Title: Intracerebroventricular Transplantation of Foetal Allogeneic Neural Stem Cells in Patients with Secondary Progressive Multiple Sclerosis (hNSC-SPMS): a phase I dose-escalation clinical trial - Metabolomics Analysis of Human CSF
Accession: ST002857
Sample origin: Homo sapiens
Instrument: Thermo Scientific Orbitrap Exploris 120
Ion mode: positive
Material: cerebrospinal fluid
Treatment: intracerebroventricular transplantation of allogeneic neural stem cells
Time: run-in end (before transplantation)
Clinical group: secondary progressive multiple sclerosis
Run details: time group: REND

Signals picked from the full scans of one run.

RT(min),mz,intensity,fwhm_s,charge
0.63,647.8757,1.2e5,1,-
0.63,892.8197,1.2e5,1,-
0.63,156.0421,1.1e5,2,-
0.63,106.0265,1.1e5,2,-
0.63,858.8254,8.9e4,1,-
0.63,122.0578,7.7e4,2,-
0.63,130.9046,6.9e4,2,-
0.64,191.0767,6.3e5,2,-
0.64,963.8163,6.2e5,2,1
0.64,714.8629,5.2e5,2,2
0.64,850.8373,4.3e5,2,2
0.64,365.1934,3.9e5,4,1
0.64,665.8607,3.9e5,1,-
0.64,356.9101,3.5e5,2,-
0.64,696.8458,3.4e5,2,-
0.64,628.8581,3.0e5,2,-
0.64,749.3578,3.0e5,1,-
0.64,764.8328,2.8e5,2,-
0.64,824.8316,1.7e5,1,-
0.64,761.3559,1.7e5,1,-
0.64,756.8445,1.6e5,1,-
0.64,900.8076,1.6e5,1,-
0.64,597.8739,1.6e5,1,-
0.64,722.8509,1.5e5,1,-
0.64,209.0784,1.3e5,3,-
0.64,953.3194,1.2e5,1,-
0.64,709.1676,1.1e5,2,-
0.64,161.1284,9.2e4,2,-
0.64,633.1505,8.3e5,4,1
0.64,929.8224,7.9e5,2,1
0.64,907.3278,7.9e5,1,2
0.64,794.3488,7.2e5,1,2
0.64,288.9222,7.2e5,2,-
0.64,642.8633,6.7e5,1,-
0.64,726.3614,6.5e5,2,2
0.64,692.3677,6.3e5,2,2
0.64,862.3365,5.9e5,2,2
0.64,880.8193,5.8e5,1,-
0.64,220.9345,5.4e5,2,-
0.64,699.8539,5.3e5,1,-
0.64,767.8414,5.2e5,1,-
0.64,733.8479,5.0e5,1,1
0.64,930.3237,4.3e5,1,2
0.64,492.8840,3.9e5,2,-
0.64,903.8159,3.6e5,1,1
0.64,293.2087,3.6e5,4,1
0.64,854.8125,3.4e5,1,-
0.64,327.0516,3.4e5,2,-
0.64,869.8224,2.9e5,1,-
0.64,381.2975,2.5e5,4,-
0.64,700.3553,2.0e5,1,-
0.64,922.7999,2.0e5,1,-
0.64,829.3436,1.9e5,2,-
0.64,768.3427,1.7e5,1,-
0.64,177.0610,1.6e5,2,-
0.64,599.0015,1.5e5,1,-
0.64,337.0750,1.4e5,4,-
0.64,406.9526,1.4e5,1,-
0.64,395.0391,1.4e5,2,-
0.64,938.3115,1.3e5,1,-
0.64,383.2041,1.3e5,2,-
0.65,812.8316,8.4e5,1,-
0.65,650.8504,8.1e5,1,-
0.65,846.8250,7.7e5,1,-
0.65,582.8630,7.6e5,1,-
0.65,310.9129,7.1e5,1,-
0.65,601.3841,7.1e5,1,-
0.65,718.8378,6.7e5,1,-
0.65,135.0030,5.6e5,3,-
0.65,801.8354,5.5e5,2,-
0.65,270.9777,4.8e5,2,-
0.65,174.9380,4.6e5,2,-
0.65,786.8250,4.4e5,1,-
0.65,424.8971,4.1e5,2,-
0.65,411.0938,3.4e5,4,-
0.65,560.8714,3.3e5,2,-
0.65,169.0948,3.2e5,3,-
0.65,244.9236,2.9e5,2,-
0.65,178.0586,2.3e5,2,-
0.65,277.2137,1.5e5,2,-
0.65,166.0474,1.4e5,4,-
0.65,467.1020,1.3e5,3,-
0.65,106.9508,3.5e5,2,-
0.65,321.2400,2.0e5,4,-
0.65,649.1247,1.2e5,2,-
0.65,488.1097,9.6e4,3,-
0.66,234.8937,8.3e5,1,-
0.66,262.9157,6.8e5,1,-
0.66,200.0407,2.6e5,2,-
0.66,287.0703,2.6e5,2,-
0.66,355.0577,2.1e5,2,-
0.66,575.1055,1.3e5,4,-
0.66,656.7139,5.9e5,1,-
0.66,714.6713,5.7e5,1,-
0.66,150.9323,5.4e5,1,-
0.66,441.1885,2.9e5,3,-
0.66,290.8553,1.9e5,1,3
0.66,224.8649,5.9e5,1,-
0.66,282.8235,4.7e5,1,-
0.66,350.8110,3.8e5,1,-
